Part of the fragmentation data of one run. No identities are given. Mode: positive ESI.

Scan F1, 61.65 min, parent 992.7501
974.8677 100
649.6724 60
975.8516 54
810.4615 32
933.1911 28
831.7194 24
933.7962 23
645.7307 22
668.8925 21
869.7632 19
830.7828 16
533.4799 14
631.4795 13
798.7764 13
659.5443 12
796.8710 12
677.9433 12
485.3162 12
824.7644 12
794.6931 11
390.2552 10
529.5157 10

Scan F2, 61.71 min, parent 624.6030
221.0841 100
225.0428 49
149.0444 41
239.0951 25
295.1024 25
281.0501 22
207.0314 14
147.0659 14
299.0621 13
202.9392 6
249.9459 5
325.1509 5
348.3005 5
109.0817 5
268.9665 4
485.8703 4
226.9606 4
106.8485 4

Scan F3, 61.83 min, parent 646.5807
287.2366 100
288.2401 81
342.3076 57
341.3042 50
269.2262 38
270.2291 37
203.1788 25
189.1636 19
362.2767 18
204.1823 16
361.2721 16
259.2430 11
260.2437 10
628.6030 9
262.2510 9
245.2268 9
175.1474 9
185.1326 7
190.1655 6
266.2862 6
201.1622 4
264.2717 4

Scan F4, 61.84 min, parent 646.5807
628.6203 100
287.2094 59
342.3333 45
288.2349 45
341.3595 39
270.2570 15
629.6279 14
269.2191 12
362.3408 12
361.3021 10
203.1449 6
189.1271 6
204.2001 5
260.2666 4
259.3233 3
576.6592 3
588.6287 3
616.8206 2
618.7236 2
591.2743 2
544.3083 2
187.1602 2

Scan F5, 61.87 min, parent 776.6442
183.9961 100
184.9519 27
652.6257 22
186.0199 8
635.6188 7
392.2436 1

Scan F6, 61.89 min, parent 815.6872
184.0044 100
185.0250 22
797.7919 21
186.0021 6
630.7424 5
717.6447 2
756.7183 1
757.7930 1

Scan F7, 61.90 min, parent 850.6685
184.0249 100
709.7307 79
791.7775 19
651.7280 12
708.9309 7
667.7706 5
707.6949 3
832.8456 3
564.5258 2
768.7504 2
790.9476 2
185.1073 1
792.5184 1
749.7263 1
815.7930 1

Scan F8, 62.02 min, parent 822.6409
763.5526 100
779.5756 25
681.6208 16
183.9708 10
642.7323 4
822.6418 3
639.6317 3
617.6251 2
699.6285 2
660.7391 2

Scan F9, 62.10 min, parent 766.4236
184.0733 100
164.0083 27
120.9660 21
723.5310 17
146.9815 16
668.4747 14
707.5009 8
279.2691 7
603.5756 7
95.0854 5
625.5615 5
294.3142 5
109.1008 5
135.1168 5
121.1009 4
295.3198 4
185.0767 4
186.0773 3
145.9979 3
307.3004 3
321.3143 3
124.9996 3

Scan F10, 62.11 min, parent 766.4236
723.5869 100
707.5659 51
625.6012 19
184.0186 13
668.5945 13
748.6045 4
643.7278 4
428.3868 3
406.3633 3
749.6758 3
642.6976 3
163.9562 3
414.3817 3
361.2928 2
641.6948 2
603.6802 2
378.3782 2
441.3859 1
616.7161 1
400.3855 1
526.4417 1
185.0781 1

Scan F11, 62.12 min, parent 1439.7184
1422.4385 100
1205.7495 81
797.6991 71
796.5901 59
1379.8428 55
1420.9843 48
877.5958 40
802.4186 35
1265.0059 34
816.0044 33
1355.7197 31
1014.0125 31
826.6884 31
1101.6965 30
1335.1196 30
821.6678 25
839.2998 21
1293.8633 19
770.8770 19
794.8271 18
519.4951 18
887.9052 17

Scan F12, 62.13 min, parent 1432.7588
1373.0033 100
796.7290 75
806.5995 65
839.6617 55
838.8444 52
1415.1530 46
836.7301 40
740.7614 38
1107.9683 34
835.7704 33
856.5719 32
823.5115 30
783.4574 30
800.7936 29
770.6285 24
775.6671 23
1285.7582 22
816.6434 22
1291.2321 19
1431.2080 17
1226.1633 17
649.5083 17

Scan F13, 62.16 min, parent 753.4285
709.5764 100
392.3108 96
628.6433 92
629.6695 88
393.3005 83
710.6091 82
735.6595 40
612.6442 33
655.7333 22
362.2998 19
361.2845 17
364.3234 15
414.3850 10
365.2810 10
390.3079 10
611.6928 9
734.6531 6
184.0604 6
459.2820 6
389.4509 6
630.6545 4
694.6122 4

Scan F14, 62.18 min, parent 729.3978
712.5031 100
711.7252 66
391.2590 56
710.9041 30
351.4145 27
390.3672 27
354.3420 21
401.4019 21
343.0399 19
670.7180 15
685.9775 13
334.3644 12
392.3583 11
588.7262 9
652.5998 9
475.7282 8
641.6821 8
340.3448 7
365.3105 7
280.3116 7
344.1425 7
366.3145 6

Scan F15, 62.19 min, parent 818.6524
184.0733 100
185.0768 25
186.0776 11
124.9997 3

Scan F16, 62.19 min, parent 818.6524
184.0113 100
633.7106 53
185.0447 31
186.1209 15
759.6754 8
800.8504 7
434.4486 6
385.3858 2
775.7696 2
619.7892 2
695.6972 1
506.4033 1

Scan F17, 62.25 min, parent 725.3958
351.3538 100
708.3822 54
340.0050 24
333.3159 21
707.7509 10
706.7926 4
705.7466 2
237.2684 1
165.1268 1
193.1870 1
368.4485 1
349.7139 1

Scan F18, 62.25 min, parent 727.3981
710.4628 100
351.3944 63
353.3853 54
342.0752 29
352.4157 28
333.4073 15
340.1915 12
709.2729 12
341.0963 4
667.7718 3
153.1574 3
251.2545 3
707.8931 2
597.7511 2
212.1657 2
439.4313 2
603.7524 2
368.3074 1
241.0510 1
445.6966 1
683.0090 1

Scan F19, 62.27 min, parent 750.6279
184.0735 100
371.0471 35
185.0770 25
372.0500 12
186.0777 9
626.5844 9
124.9997 2
146.9817 2
707.5097 1

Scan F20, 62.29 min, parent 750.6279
183.9861 100
371.0590 76
372.0367 28
184.9781 27
364.2441 19
626.7064 15
185.9686 10
390.3097 10
750.6294 8
387.2621 8
732.7448 6
707.5688 5
392.2946 3
609.6205 3
361.2518 2
652.7256 1
733.6033 1
511.4858 1

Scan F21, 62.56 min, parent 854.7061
795.6921 100
811.6009 53
655.5977 52
836.7317 42
796.7198 41
713.6378 33
184.0554 19
674.7390 16
794.7246 12
837.8274 12
669.7704 10
767.6285 8
711.7620 7
731.7654 5
484.6980 5
812.2974 5
692.8458 4
753.7026 4
570.3495 4
691.8210 4
671.6625 4
712.7813 4

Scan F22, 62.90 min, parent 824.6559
683.6255 100
183.9725 68
765.6274 53
764.6155 11
641.6852 3
397.3610 1
806.5635 1
781.6240 1

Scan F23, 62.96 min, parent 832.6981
448.3799 100
183.9700 26
385.2903 23
814.6902 23
789.6519 7
184.9860 4
691.6859 3
647.6503 3
633.6819 2
474.4028 2
446.4065 2
773.6118 2
475.4644 2
350.3864 1
354.9270 1
815.5532 1

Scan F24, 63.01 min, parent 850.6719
850.6738 100
184.0734 68
124.9998 4
484.3243 2
688.6219 1
667.6200 1
98.9839 1
104.1067 1
670.6110 1

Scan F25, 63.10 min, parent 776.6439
184.0734 100
185.0769 23
186.0778 8
124.9998 6
167.9797 5
652.6017 4
733.5125 3
185.9901 2
146.9817 2
124.9377 1
104.1070 1
98.9843 1

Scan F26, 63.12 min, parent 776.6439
184.0126 100
185.0032 23
652.7072 16
392.3221 11
591.6577 9
185.9798 9
635.6661 6
758.5626 5
577.6611 4
385.3255 4
733.5927 3
390.3228 2
759.6825 1

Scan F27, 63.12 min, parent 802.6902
184.0733 100
185.0768 13
124.9997 4
167.9797 2
186.0776 2
759.5279 1

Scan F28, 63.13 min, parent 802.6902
184.0258 100
802.6799 79
185.0269 12
784.7764 11
661.7369 5
759.7294 5
783.8131 4
603.6342 2
186.0807 1

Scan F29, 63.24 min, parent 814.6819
183.9756 100
673.6582 62
629.6083 20
754.6072 15
796.7471 12
184.9966 10
755.6039 9
795.8831 6
753.6566 3
690.7512 3
630.6541 2
689.6526 2
633.8483 2
631.7147 2
715.6957 2
716.7665 2
620.7223 1
659.6099 1
756.6723 1
651.7962 1
691.6671 1

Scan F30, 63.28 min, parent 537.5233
281.2038 100
225.1272 42
297.2342 35
263.2310 34
155.1303 20
141.0504 19
169.0926 16
127.0452 14
239.2791 11
99.0328 10
183.0963 9
257.1558 9
113.0343 7
151.0750 6
519.4928 5
123.0952 5
137.0686 3
221.1621 3
125.0171 3
165.1416 2
207.1403 2
179.1870 2

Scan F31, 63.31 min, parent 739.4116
365.2729 100
722.4116 40
347.3331 30
339.9777 21
721.7826 16
618.5948 11
640.6214 11
619.6518 9
592.6232 9
641.5928 9
614.5993 8
720.8413 4
615.5534 4
370.4033 3
600.6306 2
498.4637 2
363.6691 2
593.7200 2
251.2037 2
442.2063 2
679.5817 1
365.8784 1

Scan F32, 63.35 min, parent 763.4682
184.0732 100
185.0768 13
322.0140 10
95.0852 5
109.1009 4
97.1009 4
186.0778 4
123.1169 3
111.1166 2
124.9997 2
137.1325 2
464.2105 1

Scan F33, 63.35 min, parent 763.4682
407.4000 100
184.0100 42
389.4320 41
746.3213 30
322.0134 22
621.6999 11
622.7080 9
184.9721 6
639.6431 5
665.6346 4
744.8300 4
643.6748 3
620.6989 3
506.1970 3
617.7575 2
507.3116 2
578.6461 2
283.1097 2
186.0411 2
508.1974 2
319.3118 2
505.2316 1

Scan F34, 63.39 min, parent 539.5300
539.5340 100
282.2487 40
281.2100 28
283.2264 21
226.1778 16
225.1533 15
298.2077 12
264.2853 10
155.0353 9
263.2394 8
141.0319 8
521.4630 7
170.1401 7
99.1095 7
299.2342 7
127.0840 7
265.1831 7
156.1328 7
297.2844 6
169.1382 6
239.1713 6
240.2093 6

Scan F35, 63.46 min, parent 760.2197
184.0734 100
281.0511 25
149.0450 18
299.0619 17
417.0347 14
221.0848 13
343.0155 10
283.0485 10
341.0180 10
355.0706 10
339.2893 10
282.0522 10
340.2928 9
415.0355 9
431.0876 9
416.0378 9
301.0588 9
359.0278 9
357.0675 8
396.3553 8
361.0254 7
368.3246 7

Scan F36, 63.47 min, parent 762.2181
620.6445 100
183.9803 60
621.6554 39
283.0818 35
507.1160 32
505.1196 32
280.9929 23
431.1136 22
506.1681 22
282.0223 16
433.0816 13
619.6531 9
430.1115 9
284.0477 9
504.1495 9
284.9935 8
342.9888 7
432.0757 7
745.0311 7
184.9487 7
429.1588 6
357.0668 5

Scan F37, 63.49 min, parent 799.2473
739.6431 100
184.0408 97
658.8204 21
740.6256 18
738.6744 18
657.6497 16
781.8839 13
780.8447 8
185.0865 7
755.7122 6
547.4760 4
593.6882 3
406.3821 3
617.8207 3
711.6201 3
422.5182 3
591.6862 2
782.7725 2
741.9965 2
531.3961 2
504.6121 2
756.6774 2

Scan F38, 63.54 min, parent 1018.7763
856.7460 100
1000.9685 74
958.8166 55
428.2018 31
960.7871 27
942.7864 21
406.2606 21
888.6295 20
838.9637 17
836.6527 17
974.9898 16
879.9541 15
941.1558 15
959.5509 13
870.1219 13
522.8124 13
852.8066 13
855.7745 12
710.5515 12
897.8247 11
603.6783 11
1001.9038 10

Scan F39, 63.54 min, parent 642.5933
624.6192 100
606.6130 8
264.2662 8
284.2957 6
278.2817 5
292.3012 5
383.3154 5
285.2982 5
358.3623 4
386.3311 4
419.2108 4
369.2995 4
581.6538 4
483.4904 4
170.8654 4
350.0504 3
339.6922 3
438.8837 3
370.8604 3

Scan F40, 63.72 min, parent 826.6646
646.7097 100
183.9781 95
767.6534 65
664.7059 42
685.6374 41
645.7296 39
663.7256 17
627.6660 17
644.7261 12
766.7254 11
648.8099 10
725.6328 5
662.7289 5
647.6986 4
634.7223 3
783.7324 3
643.8489 3
808.7913 3
221.9689 2
633.7605 2
184.9827 2
265.2683 2

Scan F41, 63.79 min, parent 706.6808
184.0733 100
327.0780 12
454.2217 12
328.0811 8
453.2192 8
580.3615 8
124.9999 5
579.3599 2
185.0764 2

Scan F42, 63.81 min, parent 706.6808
580.4155 100
183.9921 38
579.3904 26
581.3975 12
648.6367 9
688.6635 8
565.6400 7
630.7506 6
454.3092 6
689.6799 3
453.3291 3
583.6573 2
647.1915 2
646.1673 1
184.8600 1
660.7795 1

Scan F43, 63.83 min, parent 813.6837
183.9705 100
753.5659 42
754.6108 25
795.6654 22
628.6513 15
715.6581 13
672.7156 10
689.6813 6
208.0168 4
726.5920 3
475.4106 3
606.7057 3
476.3763 3
629.7009 2
632.8324 2
755.6268 2
463.2758 2
716.7081 2
690.7021 2
627.6624 2
630.7351 2
659.7407 2

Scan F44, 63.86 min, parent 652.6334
634.6491 100
284.2944 22
312.3264 19
266.2842 14
368.3884 12
340.3583 8
294.3146 8
616.6349 4
109.1017 4
621.1148 3
293.1349 3
547.5126 3
508.5490 3
188.9341 3
560.1283 2

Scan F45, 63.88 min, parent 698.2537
221.0843 100
225.0429 56
149.0448 43
281.0511 37
295.1030 31
239.0950 30
299.0617 25
207.0323 19
147.0655 14
369.1219 13
355.0700 9
167.0555 4
209.0113 4
311.2932 3
313.1138 3
312.2979 3
359.0286 2
341.0186 1
227.0222 1
266.9980 1

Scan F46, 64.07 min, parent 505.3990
487.5026 100
445.5406 20
497.2047 14
488.4285 13
447.3704 12
469.5753 9
151.1107 6
417.1825 6
123.0766 6
428.0567 5
375.4540 5
283.1695 5
364.3072 5
446.3112 4
476.3207 4
393.2723 4
489.6663 4
263.3015 4
253.1718 3
473.4549 3
136.8341 3
435.4372 3

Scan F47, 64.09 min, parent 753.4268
379.3786 100
736.3251 37
361.3834 34
340.0210 22
735.0214 4
392.3806 2
393.3935 1
709.8774 1
305.3112 1
279.3443 1

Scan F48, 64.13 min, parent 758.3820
420.3626 100
392.3146 94
364.2989 60
740.6995 37
367.3398 24
339.3064 20
395.3723 19
184.0040 15
446.4432 8
503.1650 7
390.2977 6
448.3914 5
698.5876 5
281.0418 5
617.7562 5
429.1359 4
739.7517 2
266.3286 2

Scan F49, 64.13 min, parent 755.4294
379.3371 100
738.3474 68
381.3817 65
380.3867 63
361.3709 31
363.3753 23
340.0424 21
737.2600 20
341.9877 18
362.3867 17
341.0148 9
695.6244 5
696.5414 3
711.5449 3
736.1080 3
265.3123 2
291.3267 2
614.6968 2
392.4415 2
277.2576 2
739.0134 1
264.3004 1

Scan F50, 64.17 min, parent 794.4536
184.0733 100
146.9817 11
735.5306 11
751.5601 6
164.0083 5
120.9660 3
589.5565 3
185.0767 3
307.2983 3
264.2691 2
670.6144 2
124.9994 2
611.5409 2
631.5995 2
186.0777 2
97.1009 1
95.0850 1

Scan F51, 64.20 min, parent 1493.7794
1475.0587 100
1476.0884 57
1212.6979 48
891.3214 47
778.5312 47
943.8429 44
760.7498 43
919.5330 43
706.6769 40
920.4423 39
847.4941 38
516.4944 36
733.5197 28
867.4153 26
746.7842 25
955.3466 25
921.5422 24
1456.3594 23
918.4417 23
774.7950 23
672.0035 22
873.7550 21

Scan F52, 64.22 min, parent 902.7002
183.9498 100
842.6466 22
761.7094 16
843.6294 10
592.6141 9
884.9189 8
717.7770 7
884.2037 5
719.7109 5
841.8965 4
760.8991 4
858.6573 3
885.7219 3
574.5277 2
859.7163 2
828.6008 2
590.1210 2
550.2844 2
870.9680 2
866.8234 1
872.0676 1
840.7410 1

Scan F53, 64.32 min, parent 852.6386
184.0733 100
711.6285 20
425.3990 18
203.1796 3
124.9998 3
330.2796 2
95.0852 2
119.0854 2
133.1013 2
185.0769 2
109.1012 1
479.4089 1
91.0540 1
146.9819 1
105.0698 1

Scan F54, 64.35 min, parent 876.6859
735.6826 100
183.9627 35
833.6354 15
691.7014 10
817.6383 8
734.6762 8
832.6682 7
816.7438 6
858.8959 2
526.4082 2
690.8430 1
736.5059 1
566.5388 1
831.7498 1

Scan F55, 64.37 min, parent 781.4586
640.7150 100
656.7488 60
737.7165 46
738.6469 33
657.7856 22
683.6984 21
639.7467 18
721.5412 17
722.6561 16
392.3737 16
655.8212 12
763.7445 12
393.3377 10
420.3782 8
421.2999 7
362.4047 5
762.7604 5
389.3530 4
414.4084 4
390.3973 4
764.7429 3
597.4387 3

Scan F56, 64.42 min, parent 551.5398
495.3034 100
533.6002 34
295.2901 27
239.2114 25
534.6337 19
277.3134 13
297.3528 12
294.3470 11
300.3061 9
169.0776 9
155.0401 8
141.0406 8
532.9108 7
113.0400 6
183.1972 6
127.0846 5
309.3108 5
281.2614 5
99.0273 4
270.2947 4
179.1907 4
253.2298 4

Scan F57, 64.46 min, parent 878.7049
878.7059 100
184.0735 12
185.0771 1

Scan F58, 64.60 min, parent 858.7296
815.6639 100
474.4674 43
840.7845 30
799.6976 19
816.7827 19
717.7309 18
735.6925 14
673.7530 13
496.4531 10
184.0441 8
841.7628 8
385.3610 8
800.8297 8
798.8639 7
659.7178 7
760.8697 6
823.9296 5
542.6073 5
465.3139 4
695.7916 4
483.3305 4
838.8382 3

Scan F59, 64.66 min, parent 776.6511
183.9702 100
635.7259 13
591.5876 10
392.2663 7
184.9464 6
577.6362 4
652.7122 3
758.7153 3
185.9614 2
385.2561 2
390.3862 2
733.6393 2
634.7283 1
759.6163 1

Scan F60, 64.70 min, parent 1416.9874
1398.6008 100
1399.4851 99
818.5386 67
1356.1836 67
1374.3096 50
551.5222 44
991.8798 44
869.6259 39
827.5358 39
798.1735 37
832.5269 32
976.8136 30
879.7273 28
1029.8053 25
1357.1748 24
1343.7579 22
470.8431 21
882.6237 21
1241.6953 20
530.4656 19
853.5734 18
496.5839 17

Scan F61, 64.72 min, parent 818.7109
184.0122 100
185.0046 23
800.7516 15
633.6914 11
186.0148 6
759.6067 5
677.7125 2
775.7102 1
801.5487 1

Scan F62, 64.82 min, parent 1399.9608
852.5035 100
850.5496 98
823.5239 92
822.4867 65
1382.3110 58
547.6433 50
851.6573 49
778.2480 46
1166.2488 40
796.5123 39
564.5609 35
860.4362 35
549.5851 34
730.6732 31
779.5963 31
575.4845 31
877.5504 30
813.4392 30
848.5387 30
573.5165 30
1152.3502 29
824.4911 29

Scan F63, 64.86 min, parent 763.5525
183.9615 100
639.6744 23
184.9790 19
578.5958 18
617.5751 14
407.3555 13
745.6981 11
664.2902 6
746.6068 6
665.5852 6
744.7643 6
389.4759 6
186.0534 4
622.6105 4
747.6624 2
621.6973 2
703.6609 2
727.7784 2
577.5671 2
705.5771 2
720.4200 2
702.8244 2

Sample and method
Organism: Homo sapiens
Acquired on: LTQ Orbitrap Velos
Method: lipidomics, positive mode
Treatment: MERS-CoV expressing RFP infection
Time: 0 hours
Material: Calu-3 2B4 cells
Project: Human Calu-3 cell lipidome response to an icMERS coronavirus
